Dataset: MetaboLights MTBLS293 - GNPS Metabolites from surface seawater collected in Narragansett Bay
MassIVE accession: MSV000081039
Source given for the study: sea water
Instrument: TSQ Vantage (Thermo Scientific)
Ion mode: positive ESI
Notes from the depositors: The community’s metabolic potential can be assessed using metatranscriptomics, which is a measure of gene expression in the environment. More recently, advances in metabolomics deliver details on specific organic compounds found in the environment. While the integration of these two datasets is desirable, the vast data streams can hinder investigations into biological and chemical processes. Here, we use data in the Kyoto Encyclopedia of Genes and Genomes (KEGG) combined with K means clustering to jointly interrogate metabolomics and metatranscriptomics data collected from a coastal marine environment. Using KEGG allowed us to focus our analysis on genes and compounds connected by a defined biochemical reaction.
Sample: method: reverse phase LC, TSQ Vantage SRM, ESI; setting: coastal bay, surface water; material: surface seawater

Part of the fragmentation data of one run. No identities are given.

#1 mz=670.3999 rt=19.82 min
mzs = { 201.0568,310.8466,329.0062,330.2993,333.2921,409.0624,473.1208,474.0319,490.5949,491.7866,555.2553,591.3352,608.8862,611.4142,635.1259,636.1415,653.0400,653.7819 };
intensities = { 10,13,44,35,10,11,27,51,11,13,26,18,11,26,13,53,100,93 };

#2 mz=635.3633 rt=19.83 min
mzs = { 237.1919,307.1504,311.2581,321.2244,327.2449,329.1692,345.2877,353.1453,363.2983,381.2182,395.3064,401.2366,407.3120,419.2628,437.1811,455.2503,473.2022,599.2064 };
intensities = { 4,3,53,3,6,4,9,4,6,6,5,5,4,43,33,100,22,3 };

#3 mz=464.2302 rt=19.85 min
mzs = { 219.0056,251.2022,252.1929,268.1468,296.3558,302.1392,347.0835,348.9880,383.0993,383.9777,401.3212,408.8547,430.8654,442.9544,445.2473,446.0452,447.0667,450.0244 };
intensities = { 36,41,28,42,38,28,65,51,39,48,43,38,35,64,29,100,47,29 };

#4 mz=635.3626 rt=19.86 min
mzs = { 238.1114,311.3063,312.3274,328.1267,345.3828,346.3578,364.1648,382.4020,402.3370,419.3878,420.3022,437.2669,438.2372,455.2651,456.2641,473.1485,474.3260,618.1511 };
intensities = { 6,42,62,6,7,19,8,7,10,14,47,23,47,38,100,17,13,7 };

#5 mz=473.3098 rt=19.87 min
mzs = { 183.0691,201.1082,219.1804,237.2509,291.2233,303.3721,311.1999,321.2308,327.3102,339.2050,345.2326,353.1063,363.1906,381.1396,401.3740,419.2122,437.3165,455.2487 };
intensities = { 4,4,11,11,4,5,100,4,11,6,14,4,7,11,5,32,26,56 };

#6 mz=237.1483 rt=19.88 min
mzs = { 80.9687,107.0550,116.9796,122.9804,135.1240,148.9283,157.0218,159.1435,173.2076,176.9203,181.0616,183.0434,191.1252,195.0292,201.0337,205.2235,209.1428,219.0954 };
intensities = { 3,3,3,4,3,6,5,10,12,6,7,24,3,8,42,3,3,100 };

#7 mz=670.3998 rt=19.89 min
mzs = { 330.1017,346.1889,346.7484,364.8633,427.7058,492.3954,510.5338,531.4300,572.9778,574.2006,591.2028,591.7637,612.6247,622.9791,629.5864,637.2607,654.2678,654.9721 };
intensities = { 5,73,29,5,13,5,27,5,5,4,100,76,6,4,5,4,9,6 };

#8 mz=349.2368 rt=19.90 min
mzs = { 149.1457,159.0908,173.1989,183.0779,185.1088,193.1714,195.1527,211.0665,215.0920,239.1457,257.0986,263.2514,281.2194,299.1233,303.1896,313.2222,317.1220,331.1786 };
intensities = { 5,5,8,7,6,11,7,7,5,23,33,8,23,61,5,16,34,100 };

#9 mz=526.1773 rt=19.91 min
mzs = { 346.3806,381.2050,391.1696,399.4872,402.9892,411.0906,453.2799,455.3343,473.1450,480.9698,485.1088,485.7245,486.2599,490.4954,491.2960,508.4667,509.1927,510.3819 };
intensities = { 14,15,25,8,10,10,8,11,19,9,16,29,15,8,51,19,100,32 };

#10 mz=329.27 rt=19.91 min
mzs = { 123.0796,137.1668,149.0169,171.1251,174.8919,177.0163,199.2127,221.1461,226.9717,237.2107,251.0876,252.9050,255.0834,257.0934,275.1561,293.2289,297.0646,311.1779 };
intensities = { 6,4,5,7,5,4,5,5,4,58,10,20,41,5,4,14,4,100 };

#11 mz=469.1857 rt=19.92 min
mzs = { 250.2608,341.2387,346.0717,346.7611,360.1231,371.1408,372.3541,377.3289,389.1493,390.2280,409.2194,423.2877,429.1962,433.2215,443.1599,451.1524,452.4501,461.0867 };
intensities = { 17,19,41,19,23,22,67,38,100,58,26,26,33,94,25,73,55,24 };

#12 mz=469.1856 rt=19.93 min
mzs = { 273.1719,349.4094,371.1645,375.3677,387.0602,389.1987,405.2723,409.3979,419.7217,423.1266,431.2390,432.2314,433.3011,436.2494,437.1456,441.9649,450.8476,451.3936 };
intensities = { 13,6,100,5,3,59,3,5,2,3,5,6,18,3,2,3,8,10 };

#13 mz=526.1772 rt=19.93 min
mzs = { 171.0760,198.0134,263.9363,322.3438,330.3640,339.0770,361.6976,402.7155,409.0091,448.8103,455.2862,477.5559,481.2680,484.4744,485.0428,485.6750,507.6609,508.3354 };
intensities = { 6,5,7,6,8,9,4,9,5,5,5,6,5,9,100,23,28,21 };

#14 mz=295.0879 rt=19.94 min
mzs = { 200.9395,216.9562,219.0410,235.0423,277.1123 };
intensities = { 100,19,4,4,3 };

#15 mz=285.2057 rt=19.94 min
mzs = { 108.9892,131.0064,154.9926,203.1510,221.1338,239.1001,249.0719,267.1441 };
intensities = { 29,3,9,16,15,100,3,27 };

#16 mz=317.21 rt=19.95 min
mzs = { 169.0424,171.0520,183.0470,184.9992,187.1424,199.0865,203.0976,205.1739,211.1047,215.1477,229.0526,239.2549,247.0442,253.1774,263.1890,271.2719,281.1555,299.1385 };
intensities = { 3,2,2,3,4,2,5,10,3,3,8,3,5,7,9,3,25,100 };

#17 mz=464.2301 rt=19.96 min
mzs = { 171.2115,252.2860,258.9839,269.3057,300.3442,317.0599,323.3667,332.1947,353.3750,366.9301,368.0801,382.2714,383.1126,385.0063,429.0604,447.1742,447.9183,452.7333 };
intensities = { 100,50,27,29,59,19,28,33,21,91,50,25,36,80,28,71,34,19 };

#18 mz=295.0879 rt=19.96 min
mzs = { 200.9651,202.0256,216.9927,218.0222,218.9602,234.9655 };
intensities = { 100,27,21,5,3,4 };

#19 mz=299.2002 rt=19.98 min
mzs = { 129.0223,156.9533,171.0344,185.1197,197.1200,199.0536,211.1711,213.0910,221.0327,225.0773,229.0996,237.1745,239.1229,243.1539,253.1943,257.1433,263.1227,281.1881 };
intensities = { 6,9,13,15,11,14,9,8,9,10,20,8,19,6,19,10,52,100 };

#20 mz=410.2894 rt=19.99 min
mzs = { 199.0375,213.1830,227.0876,245.2132,259.0951,277.0045,289.1374,307.2780,325.3425,339.2596,343.2292,347.1961,357.1520,365.0750,374.1976,375.1158,392.0256,393.0380 };
intensities = { 18,20,19,15,19,39,28,34,40,35,32,100,91,67,20,74,45,17 };

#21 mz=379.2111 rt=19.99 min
mzs = { 169.2056,187.0394,211.1348,223.1685,229.0014,251.2426,257.0031,275.0518,279.1701,297.2411,314.2163,315.1860,332.1436,333.0656,334.1465,347.0212,349.1010,361.0662 };
intensities = { 8,11,9,10,8,8,18,21,20,52,11,100,14,9,19,10,42,39 };

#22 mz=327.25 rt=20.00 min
mzs = { 123.0752,154.9702,175.0565,217.1260,235.0646,237.0834,250.8550,252.9549,263.2221,273.0617,291.1458,295.0533,296.0581,309.1014 };
intensities = { 3,6,6,27,29,12,21,3,4,2,56,6,3,100 };

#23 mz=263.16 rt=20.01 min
mzs = { 108.8897,119.0913,132.9969,134.9867,148.9911,162.9050,171.1391,180.9557,184.9066,199.1879,203.2256,207.2311,209.1772,217.0021,221.1418,227.0770,235.0620,245.0741 };
intensities = { 6,9,8,12,6,8,6,7,7,10,8,6,11,19,21,30,6,100 };

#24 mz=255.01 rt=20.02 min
mzs = { 87.9079,100.0640,130.0829,133.0327,135.0072,149.1173,170.9941,185.1609,195.0921,197.1639,198.1337,199.1563,211.2134,213.1650,214.1774,227.0858,237.0813,240.2538 };
intensities = { 100,3,5,13,6,3,4,2,4,21,3,5,22,13,2,7,48,3 };

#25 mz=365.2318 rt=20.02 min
mzs = { 199.1543,261.0149,284.2615,293.1872,295.1772,299.1717,303.2015,308.1221,313.0832,321.1248,322.0277,323.1375,331.2064,335.2159,339.1184,348.4044,349.1484,350.1336 };
intensities = { 5,5,8,4,7,9,7,5,9,12,13,5,41,15,5,11,100,4 };

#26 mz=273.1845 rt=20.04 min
mzs = { 105.9027,133.0186,134.0440,167.1256,168.0969,172.1740,174.2148,196.2010,207.1977,208.1908,227.9607,228.7843,231.9496,232.9871,238.1609,246.2419,256.0758,257.0704 };
intensities = { 6,34,50,20,38,5,7,11,5,4,11,5,7,4,10,13,100,8 };

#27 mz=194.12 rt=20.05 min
mzs = { 152.9240,166.0206,178.9812 };
intensities = { 3,100,20 };

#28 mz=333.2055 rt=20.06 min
mzs = { 147.0305,149.0533,193.0305,201.1596,205.1221,211.1089,213.1462,219.2204,223.1835,251.3060,255.1193,261.1953,273.2167,279.1693,297.2592,301.3357,315.1427,324.1089 };
intensities = { 5,26,5,3,3,5,4,3,4,4,22,4,9,8,33,5,100,3 };

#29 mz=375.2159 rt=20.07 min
mzs = { 199.0632,213.1063,231.0263,237.0247,245.1775,255.2820,273.2044,283.1717,293.2250,301.0358,303.0686,325.1667,337.1254,339.2079,343.1105,343.6961,356.2895,357.1592 };
intensities = { 5,5,5,4,10,10,5,4,4,5,5,5,4,38,14,4,7,100 };

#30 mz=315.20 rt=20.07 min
mzs = { 149.0468,161.0511,183.1504,187.0851,197.1359,199.0373,201.0944,219.0940,233.1552,241.0645,251.1762,255.1067,258.9139,261.0780,269.1874,279.0843,287.2372,297.1465 };
intensities = { 10,11,9,19,7,11,24,15,8,33,23,8,10,8,16,36,8,100 };

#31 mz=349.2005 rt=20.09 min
mzs = { 142.0535,170.0787,184.0963,228.1759,230.1225,238.2807,239.2017,240.1183,257.1537,258.2371,275.2983,276.1799,280.1656,298.1495,316.1787,331.1790,332.2704,333.1310 };
intensities = { 6,8,10,7,13,7,7,10,30,18,7,18,17,59,100,7,37,10 };

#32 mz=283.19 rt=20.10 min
mzs = { 94.8976,107.0138,112.8825,124.9535,134.0303,135.1607,136.9383,152.9870,154.9646,169.0325,211.0693,219.0982,223.0188,237.1285,247.0919,251.1073,255.0921,265.1430 };
intensities = { 8,14,5,32,8,7,6,10,18,8,6,5,6,37,11,6,4,100 };

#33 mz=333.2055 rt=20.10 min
mzs = { 145.0202,149.0579,150.0020,171.1205,200.2319,208.7965,212.1398,216.0928,236.1739,238.2562,255.0718,256.1609,274.2105,279.9908,289.3016,298.1794,316.1167,317.0576 };
intensities = { 7,71,46,8,6,8,8,17,6,7,14,100,28,7,7,13,76,14 };

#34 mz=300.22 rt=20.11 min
mzs = { 185.0592,186.1549,195.0952,197.9052,226.2023,236.1378,239.1403,240.1632,254.0160,258.1226,258.7526,263.0905,264.2143,281.2885,282.1267,283.1508 };
intensities = { 3,5,3,4,7,4,5,9,4,3,4,9,8,11,23,100 };

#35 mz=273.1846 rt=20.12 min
mzs = { 104.9905,121.1271,132.9217,148.9966,157.0074,159.0630,167.0095,171.0938,173.0434,199.2422,213.0647,214.9618,217.0764,227.1363,228.0591,231.1663,237.1548,255.1820 };
intensities = { 7,5,73,7,6,6,39,6,8,8,10,6,8,8,16,9,12,100 };

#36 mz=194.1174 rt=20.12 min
mzs = { 153.8700,166.0255,167.0279,179.0215,180.0755 };
intensities = { 2,100,37,18,8 };

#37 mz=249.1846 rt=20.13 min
mzs = { 107.0164,121.0406,132.9972,135.0244,147.0323,149.0320,157.1402,161.0918,166.9994,174.9830,178.9986,185.1619,189.1510,193.0579,203.1099,207.1909,213.0773,231.0923 };
intensities = { 9,13,17,26,26,17,6,6,9,8,6,8,33,16,24,10,61,100 };

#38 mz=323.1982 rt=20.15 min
mzs = { 133.0146,165.2090,207.0016,213.1370,231.2714,233.2725,235.0312,249.2101,251.0751,268.2857,269.0012,286.9966,291.1374,305.0721 };
intensities = { 2,3,2,4,5,5,3,3,70,3,23,35,3,100 };

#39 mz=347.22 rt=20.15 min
mzs = { 156.9913,160.9618,171.0658,175.0596,177.0498,193.0719,201.0336,203.0483,227.0276,237.2159,255.2399,265.1241,273.1395,301.3088,311.1977,315.1451,329.1747,330.3364 };
intensities = { 14,22,18,19,41,14,12,17,33,32,68,11,61,19,15,20,100,12 };

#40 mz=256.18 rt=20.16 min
mzs = { 119.0969,135.8996,169.9539,172.0966,182.0811,195.0632,196.1146,197.0735,198.1198,198.9895,200.0144,211.1000,212.0871,213.0814,214.1279,214.9139,237.0806,238.1359 };
intensities = { 13,11,14,23,11,19,26,71,86,18,22,50,84,56,100,11,28,67 };

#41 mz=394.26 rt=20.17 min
mzs = { 199.1526,212.8713,246.1973,273.1141,279.1016,289.2084,297.1067,298.9971,303.8296,329.2964,341.1761,344.0915,349.0739,353.0439,358.1666,359.2872,362.0870,376.2346 };
intensities = { 10,7,14,11,6,6,7,10,8,8,11,10,100,9,8,15,13,37 };

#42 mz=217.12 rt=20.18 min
mzs = { 116.9173,129.0398,130.9668,133.0514,143.1132,145.0578,146.9695,157.0246,159.1356,161.0036,171.0784,173.0319,174.9842,175.9521,181.1099,185.0842,189.0297,199.0146 };
intensities = { 10,8,11,10,4,6,8,22,10,14,32,16,27,7,21,11,11,100 };

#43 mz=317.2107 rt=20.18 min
mzs = { 118.9381,120.1565,136.9681,161.1376,188.1457,189.0921,190.1283,206.0085,208.1328,238.2412,240.2560,244.0399,258.1510,262.1214,264.1599,272.9560,282.1634,300.2139 };
intensities = { 21,13,8,8,5,5,13,7,12,9,7,10,5,6,6,18,28,100 };

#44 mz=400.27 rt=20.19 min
mzs = { 177.1908,216.2353,216.9298,237.1035,255.2337,266.0813,269.0843,279.0806,280.1751,281.1401,287.0003,291.1545,300.0591,312.8399,336.1660,365.1776,382.2813,383.0380 };
intensities = { 20,15,14,18,16,17,13,15,15,18,22,22,16,13,19,28,100,82 };

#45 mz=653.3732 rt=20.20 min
mzs = { 335.2371,371.3692,375.4368,464.9539,519.0542,521.2585,531.1937,553.2102,563.3802,567.2299,574.4249,581.5802,582.2873,593.1792,604.0798,609.5997,634.5205,635.2420 };
intensities = { 26,11,29,24,38,46,11,16,8,24,35,21,20,25,37,43,25,100 };

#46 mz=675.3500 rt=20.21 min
mzs = { 347.0204,513.3268,514.2112,629.2946,657.1496 };
intensities = { 3,100,12,3,12 };

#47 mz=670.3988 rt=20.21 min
mzs = { 220.9100,237.2637,247.2794,311.1384,315.0477,320.9745,329.1089,473.3389,490.8889,508.3276,542.9561,612.9485,620.9078,634.4553,635.3193,651.4203,652.1633,652.9521 };
intensities = { 15,15,5,15,8,5,100,10,10,9,5,6,9,5,15,6,54,17 };

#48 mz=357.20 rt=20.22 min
mzs = { 219.1278,237.1605,245.0949,259.2085,265.2590,268.8354,285.2085,293.2360,297.1113,299.0353,307.0955,311.2000,312.1725,315.2717,321.3362,325.0874,338.3830,339.1338 };
intensities = { 8,8,43,16,7,25,82,16,8,5,10,13,6,6,6,13,9,100 };

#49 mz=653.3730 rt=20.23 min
mzs = { 220.9564,244.1535,306.1607,372.0345,383.4096,400.0819,469.1364,477.2006,486.7190,527.0870,543.3604,572.9637,610.1213,617.9827,618.5159,635.1157,636.4662,637.1534 };
intensities = { 13,100,85,15,37,24,17,13,38,21,16,13,10,48,62,39,70,32 };

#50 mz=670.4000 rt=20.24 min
mzs = { 312.2706,329.0563,330.2279,474.2641,490.6964,491.9579,585.0137,588.9153,617.1880,618.3621,634.7391,635.3533,636.3506,639.1161,652.3260,652.8813,653.5314,654.1750 };
intensities = { 68,100,73,11,28,40,15,16,16,22,15,36,34,20,16,58,26,13 };

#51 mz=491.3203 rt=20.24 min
mzs = { 181.8516,235.8312,252.8954,305.3356,315.3166,341.3504,361.2090,371.0785,382.8757,409.9607,410.9867,417.0808,432.1629,445.2998,453.2140,455.1834,455.6958,473.1995 };
intensities = { 8,6,8,12,8,8,5,83,13,13,10,10,16,19,23,15,6,100 };

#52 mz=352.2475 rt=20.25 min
mzs = { 217.1707,239.2491,250.1703,259.1393,260.2390,278.2115,281.2211,288.9706,299.1632,307.2176,317.0686,319.1013,321.2101,325.3122,333.2790,334.0750,335.0312,343.2754 };
intensities = { 11,8,6,18,18,17,10,7,27,100,54,10,21,7,51,56,47,10 };

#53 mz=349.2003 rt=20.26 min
mzs = { 173.0795,189.1247,201.0909,205.1277,239.1659,249.1251,251.1833,257.2570,275.1166,279.1229,297.0660,299.1057,313.2133,314.2903,315.1393,317.1174,331.0821,332.1859 };
intensities = { 8,10,8,11,8,8,7,24,18,8,32,8,20,9,100,7,57,8 };

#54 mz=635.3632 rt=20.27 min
mzs = { 309.3298,311.3576,321.3080,327.3395,339.4118,345.1602,377.2351,383.3133,391.1832,395.2093,419.1830,437.2749,455.2031,473.2837,526.9651,537.1153,604.1846,617.0457 };
intensities = { 4,37,3,5,6,6,3,3,5,5,20,24,100,16,3,3,3,3 };

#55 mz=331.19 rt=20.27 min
mzs = { 147.0042,166.9739,175.1166,185.0119,187.0464,196.9903,199.0972,217.0104,235.2525,253.0331,271.1110,277.1375,285.1811,285.9020,295.0652,299.1838,312.2277,313.0832 };
intensities = { 4,3,4,6,4,4,8,9,4,5,7,4,15,4,33,17,7,100 };

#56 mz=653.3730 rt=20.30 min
mzs = { 204.0850,257.2344,325.2057,332.3661,353.0755,369.2120,377.1915,390.4231,442.8616,516.7958,572.0335,594.1312,609.0221,617.0070,619.2412,623.2856,636.9759,637.7094 };
intensities = { 12,45,15,17,21,27,15,15,19,11,53,34,10,20,16,20,100,19 };

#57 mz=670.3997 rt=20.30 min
mzs = { 298.2804,313.1218,330.1671,331.0551,369.2597,433.0898,448.8993,492.5968,508.1141,510.7153,511.4088,513.4208,525.0489,529.3767,590.1775,591.4968,653.8267,663.4485 };
intensities = { 5,10,12,6,5,4,18,8,6,14,8,5,3,5,5,100,4,8 };

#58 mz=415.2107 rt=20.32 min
mzs = { 118.9832,126.9136,132.9121,144.8993,199.1990,247.0777,251.0669,258.9215,273.2160,276.9569,278.8543,295.0134,316.7957,319.3068,345.1824,361.2618,379.2446,397.1471 };
intensities = { 100,10,23,5,3,7,9,5,3,18,4,55,3,3,2,2,6,26 };

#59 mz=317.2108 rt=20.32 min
mzs = { 119.0533,136.9833,147.0009,187.0382,189.0017,201.1472,203.1525,205.0401,207.0433,215.1981,220.9968,229.0776,239.2617,243.1846,263.1217,271.1841,281.1709,299.1747 };
intensities = { 8,4,4,7,6,5,4,6,6,6,5,6,5,4,11,6,26,100 };

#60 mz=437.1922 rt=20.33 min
mzs = { 169.0951,185.0328,240.1453,258.8964,303.0685,304.2549,355.2487,377.1890,390.9382,391.6953,399.2341,401.0819,407.3419,419.2544,421.8313,422.8883,425.1883,427.1347 };
intensities = { 5,3,5,4,100,7,4,7,19,7,9,5,9,5,8,3,4,3 };

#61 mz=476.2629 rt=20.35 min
mzs = { 289.1990,363.4025,371.4156,382.0172,393.9220,401.8127,405.7195,415.1433,417.1210,426.1226,429.3869,431.8272,440.4913,457.1435,458.1167,458.6628,459.2106,461.2523 };
intensities = { 4,5,5,9,5,7,8,22,6,6,6,100,5,9,26,4,15,7 };

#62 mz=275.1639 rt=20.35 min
mzs = { 159.1483,169.0816,171.1015,173.1340,183.0568,187.0326,195.0965,197.1303,201.0645,211.1052,213.1028,215.0802,221.0934,229.0824,231.0756,239.1249,247.0819,257.1273 };
intensities = { 4,3,3,6,4,4,4,9,7,13,5,8,21,13,10,32,11,100 };

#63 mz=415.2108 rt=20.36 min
mzs = { 119.0109,119.9447,126.8678,133.0394,133.9278,144.9688,150.9761,247.1158,248.0204,259.9739,276.9185,278.1305,279.1116,280.0975,282.0099,294.9275,295.9672,398.2369 };
intensities = { 100,47,14,17,10,4,12,5,8,6,9,13,5,5,5,23,23,10 };

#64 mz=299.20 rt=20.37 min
mzs = { 164.9125,170.9866,185.0554,197.0519,199.0766,207.1613,211.0877,213.0758,215.0302,221.0491,225.0834,237.0408,239.1344,243.1136,253.1465,257.1017,263.1978,281.1017 };
intensities = { 20,12,11,11,12,6,10,6,7,12,7,9,24,9,16,6,49,100 };

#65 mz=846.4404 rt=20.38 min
mzs = { 281.2802,391.2987,477.0583,480.4893,499.3083,513.1713,523.2678,537.2443,602.4935,603.1340,746.5000,761.6124,764.9427,793.4466,811.4860,828.8352 };
intensities = { 23,20,37,40,75,42,100,18,53,35,4,14,13,27,38,18 };

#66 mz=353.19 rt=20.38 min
mzs = { 157.0711,172.9516,187.1273,197.0783,199.1083,201.0897,221.2133,233.1423,247.0188,253.1604,263.2187,281.1656,299.2119,300.3104,317.0636,318.2203,334.2816,335.1327 };
intensities = { 5,7,6,6,10,6,5,6,8,10,15,28,100,11,47,8,9,98 };

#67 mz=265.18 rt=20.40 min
mzs = { 99.9996,133.0908,134.9999,149.0840,158.9959,161.0977,162.9686,165.1949,173.1828,177.0207,179.1369,190.9130,195.0865,201.0876,205.1336,219.1677,229.0650,247.1327 };
intensities = { 2,3,2,8,15,8,5,3,3,56,4,4,4,6,3,3,23,100 };

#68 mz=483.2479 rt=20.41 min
mzs = { 169.0025,286.3012,295.2473,312.6842,342.2443,346.8101,390.0533,397.2744,402.3709,404.2376,409.1624,415.1465,445.5042,447.1543,464.4352,465.1441,473.4640,474.3502 };
intensities = { 3,3,11,3,3,3,3,5,6,7,4,100,9,5,7,25,6,6 };

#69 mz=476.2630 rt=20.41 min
mzs = { 244.9760,247.0748,331.2380,346.3535,351.0130,416.3843,417.1669,419.0688,430.9275,431.7902,433.1077,435.2957,439.6994,441.3684,442.0107,445.0340,459.1843,459.9883 };
intensities = { 26,19,31,34,26,36,22,21,100,22,36,18,17,72,33,50,69,24 };

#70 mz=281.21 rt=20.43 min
mzs = { 110.9495,119.0240,121.0466,135.0966,137.0890,139.1380,147.0237,153.1812,165.0044,203.0630,213.1318,231.2096,235.2089,237.1780,239.0544,249.1220,253.1842,263.1656 };
intensities = { 12,12,11,34,9,7,12,7,9,10,18,27,10,10,11,99,13,100 };

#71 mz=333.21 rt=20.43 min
mzs = { 149.0449,201.2498,205.2151,212.2667,219.0390,243.2587,245.1856,255.1170,259.0732,273.2714,279.2070,283.2064,287.3000,288.0869,297.1078,301.2831,315.1661,324.2687 };
intensities = { 19,5,6,5,6,11,5,17,6,8,6,8,5,5,36,25,100,11 };

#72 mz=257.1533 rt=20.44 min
mzs = { 129.0511,143.0284,155.0388,157.1313,169.0615,170.9750,173.0323,179.2272,183.1389,195.1709,197.0581,211.1249,213.1585,215.2149,221.0815,224.9297,229.2118,239.0974 };
intensities = { 6,8,4,6,7,8,4,8,6,9,30,23,12,5,32,4,14,100 };

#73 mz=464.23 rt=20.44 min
mzs = { 243.9302,286.9489,317.2033,338.3105,369.0647,373.4128,382.2074,386.1987,411.0954,418.1352,422.7854,427.2035,435.0582,445.3095,446.3123,454.7809,455.3360,455.8818 };
intensities = { 13,13,16,19,20,27,74,15,13,100,42,19,19,62,91,84,42,30 };

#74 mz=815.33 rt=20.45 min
mzs = { 243.2204,281.1382,299.0850,367.1271,453.1870,471.1803,539.2822,557.2567,625.2811,643.2706,683.4690,711.2549,729.3506,754.5898,777.7531,779.6141,784.7488,797.2603 };
intensities = { 6,19,15,35,91,34,100,83,99,53,10,95,76,8,5,5,5,11 };
